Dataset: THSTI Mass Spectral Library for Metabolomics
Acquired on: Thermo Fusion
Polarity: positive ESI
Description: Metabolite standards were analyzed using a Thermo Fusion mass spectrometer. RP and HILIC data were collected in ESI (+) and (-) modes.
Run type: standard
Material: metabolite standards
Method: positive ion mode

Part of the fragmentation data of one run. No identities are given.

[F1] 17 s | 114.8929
57.0661 27
69.0696 33
72.0807 100
74.0964 50
79.0541 95
84.0238 26
96.0806 61
104.9860 28
114.8927 33

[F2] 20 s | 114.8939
72.0806 100
74.0599 45
74.0964 73
75.9087 33
79.0541 94
85.0532 37
96.0806 54

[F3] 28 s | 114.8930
66.9685 33
69.0698 46
72.0806 55
79.0540 100
96.0808 78
105.0445 35
107.0122 35

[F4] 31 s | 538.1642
91.0574 12
149.0446 25
150.0433 3
151.0415 7
167.0552 31
168.0539 5
169.0519 9
221.0840 3
223.0632 5
225.0425 6
227.0387 3
239.0945 9
240.0950 3
241.0908 5
256.2628 4
281.0505 10
282.0508 5
282.2786 9
283.0298 7
283.0482 11
285.0264 7
299.0611 85
300.0614 40
301.0582 100
344.9754 8
345.9760 6
346.9730 21
359.0275 4
360.0280 3
361.0251 11
415.0356 3
416.0368 4
417.0339 24
505.1051 24
521.1368 6
538.1626 3

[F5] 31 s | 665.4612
73.9388 1
147.1165 1
148.1201 1
251.0462 3
252.0496 2
308.1127 1
327.0773 29
328.0807 44
329.0833 22
383.1400 20
384.1433 43
385.1461 28
439.2025 16
440.2059 52
441.2088 48
495.2651 14
496.2684 72
497.2714 100
551.3279 4
552.3310 32
553.2975 1
553.3341 74
608.3937 19
609.3967 94
665.4601 44

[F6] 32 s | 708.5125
55.0287 2
55.0303 2
102.0911 2
119.0852 1
202.1070 1
251.0459 2
294.3151 2
307.1086 1
327.0771 29
376.3120 3
376.8136 4
383.1396 42
437.1911 1
439.2022 52
495.2646 100
496.2679 2
551.3273 44
607.3897 57
663.4523 88
664.4568 2
708.5103 3

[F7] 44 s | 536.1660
73.0469 1
91.0574 6
147.0655 1
149.0446 15
167.0551 20
190.0711 1
221.0838 2
223.0631 3
225.0424 5
239.0944 7
265.0191 2
266.9982 2
281.0505 12
283.0298 8
297.0826 1
299.0609 100
300.0612 1
322.0767 2
326.9645 1
344.9756 15
359.0276 8
415.0356 13
454.1702 2
503.1064 10
519.1379 3
536.1656 1

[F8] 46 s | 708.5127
55.0287 3
55.0304 2
251.0465 1
327.0772 29
383.1398 42
439.2024 55
495.2648 100
496.2685 2
551.3274 44
607.3900 59
608.3916 2
663.4526 91
664.4555 3
708.5097 4

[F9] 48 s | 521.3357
53.9278 2
53.9295 2
81.0697 1
84.0806 3
102.0913 45
123.1168 4
128.1065 3
184.1691 8
202.1070 1
302.1953 8
485.3573 100
486.3591 2

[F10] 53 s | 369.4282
69.0536 1
71.0854 1
171.1165 15
183.1159 1
185.8985 1
198.0146 1
200.2368 2
201.2398 1
209.1980 1
241.8308 1
255.2102 11
284.2365 22
285.2406 1
291.7387 1
312.2679 18
324.3323 1
324.6802 1
328.3839 1
369.4275 100

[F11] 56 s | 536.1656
60.9997 1
73.0469 8
91.0574 8
105.1336 2
112.8956 2
121.0721 2
136.0586 1
149.0446 18
167.0552 23
190.0709 2
204.8961 1
221.0840 3
223.0627 2
225.0424 6
239.0943 7
244.2986 2
266.9983 2
281.0504 11
283.0301 10
299.0611 100
300.0631 2
322.0779 2
344.9754 18
359.0282 8
415.0359 13
477.5062 2
503.1059 12
519.1385 4

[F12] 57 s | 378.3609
61.9157 5
101.0606 5
112.8957 46
114.8929 11
127.1039 5
245.8701 5
270.3023 5
284.3304 100

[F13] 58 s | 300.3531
52.9217 2
54.9815 3
222.9621 3
282.3147 16
300.3528 100

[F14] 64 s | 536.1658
57.8969 2
60.9330 2
62.0785 2
73.0468 9
86.9733 2
91.0572 5
91.0605 2
112.8958 11
114.8925 2
126.0621 2
148.8146 3
148.8240 2
149.0446 15
167.0551 18
192.2263 2
221.0837 3
223.0633 3
225.0423 5
238.0684 2
239.0944 10
281.0499 14
283.0294 10
284.3299 3
285.0088 2
299.0609 100
344.9753 14
359.0275 7
415.0356 13
503.1055 11

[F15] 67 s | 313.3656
71.0854 3
74.9763 2
78.9556 2
96.9214 3
112.8956 11
153.8624 2
166.8765 2
286.7135 2
305.8106 2
313.3651 100

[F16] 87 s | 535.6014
73.0466 1
78.0222 1
91.0570 1
97.1012 1
139.9269 1
149.0441 2
167.0550 3
202.1794 1
221.0836 1
223.0631 1
225.0425 1
239.0939 1
281.0500 2
282.3138 1
283.0297 1
283.3187 1
284.3305 2
285.3338 1
299.0609 14
323.1121 1
344.9747 2
359.0270 1
415.0370 2
503.1067 2
519.1368 1
535.5992 100

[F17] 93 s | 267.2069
76.8758 6
85.0395 13
103.0499 20
140.1429 19
185.1278 21
267.2061 100

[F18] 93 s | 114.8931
54.9710 32
69.0698 34
72.0807 74
74.0599 36
74.0963 72
79.0540 100
96.0806 90

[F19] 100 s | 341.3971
54.9592 5
112.8956 11
206.9211 5
263.3221 5
270.7419 6
276.0154 5
304.8893 5
341.3961 100

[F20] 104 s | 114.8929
60.0054 32
65.0746 34
69.0697 41
72.0807 65
74.0603 37
79.0540 100
81.8840 32
96.0807 69

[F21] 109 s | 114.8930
69.0698 42
72.0807 55
74.0598 43
74.0964 60
79.0541 100
91.0571 37
93.0903 31
96.0806 84

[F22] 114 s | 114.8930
69.0699 38
72.0806 85
74.0963 59
79.0541 100
96.0807 93

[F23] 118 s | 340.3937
79.0045 4
83.0716 4
96.9218 5
103.0266 4
112.8957 11
114.8924 4
134.8232 3
136.8655 4
146.0495 4
169.9028 3
230.7810 4
292.1313 4
340.3930 100

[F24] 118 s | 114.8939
50.0676 35
69.0697 66
72.0808 39
74.0598 32
79.0541 100
96.0807 78
97.0645 38

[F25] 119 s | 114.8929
69.0699 43
72.0807 67
74.0963 35
79.0541 100
96.0805 45

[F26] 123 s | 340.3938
66.9509 4
73.0808 4
73.8927 5
73.8950 4
98.0289 5
112.8955 16
148.8117 9
148.8190 6
148.8276 5
305.7076 4
340.3929 100

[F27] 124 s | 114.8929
59.0699 36
66.8862 30
69.0698 53
72.0807 60
73.8981 32
74.0963 61
79.0540 100
96.0807 69
97.0840 40

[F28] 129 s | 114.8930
50.9781 30
69.0698 35
72.0807 52
79.0541 100
96.0807 66
97.0577 33
114.8925 49

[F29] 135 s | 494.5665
53.0150 2
54.9511 3
54.9523 3
65.9795 2
112.8956 17
114.8926 4
165.1684 2
181.0380 2
242.0435 2
257.1641 2
288.9449 2
290.0043 2
382.4240 2
388.7043 2
494.5648 100

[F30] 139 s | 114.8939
69.0698 34
72.0806 79
74.0963 54
79.0540 100
90.0769 29
96.0806 50

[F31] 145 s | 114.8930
70.0650 34
72.0807 44
74.0964 100
79.0541 57
96.0806 35

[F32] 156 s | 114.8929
69.0698 35
70.0649 35
72.0806 75
74.0600 35
74.0963 47
79.0541 100
93.9252 30
95.0487 35
96.0808 47
97.0647 30

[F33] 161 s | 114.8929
70.0651 43
72.0807 62
74.0964 31
79.0540 100
88.9991 25
96.0343 27
96.0806 78
109.9196 32

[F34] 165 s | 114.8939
58.0053 37
69.0698 42
72.0806 88
74.0964 39
79.0541 100
96.0808 71

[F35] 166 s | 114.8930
61.9066 26
69.0699 31
72.0806 81
74.0599 37
74.0963 50
74.8834 31
79.0540 100
96.0806 59

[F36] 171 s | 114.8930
69.0698 45
79.0541 93
96.0806 100

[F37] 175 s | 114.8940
55.0463 32
72.0807 68
79.0540 100
96.0808 65

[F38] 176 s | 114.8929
69.0698 79
72.0806 98
74.0964 50
79.0540 100
96.0807 76
96.8805 32

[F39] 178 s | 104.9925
70.0651 8
71.0730 23
86.0964 100
87.0997 14

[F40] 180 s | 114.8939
54.9681 30
72.0806 82
79.0541 100
86.0233 28
96.0806 96
103.9715 32
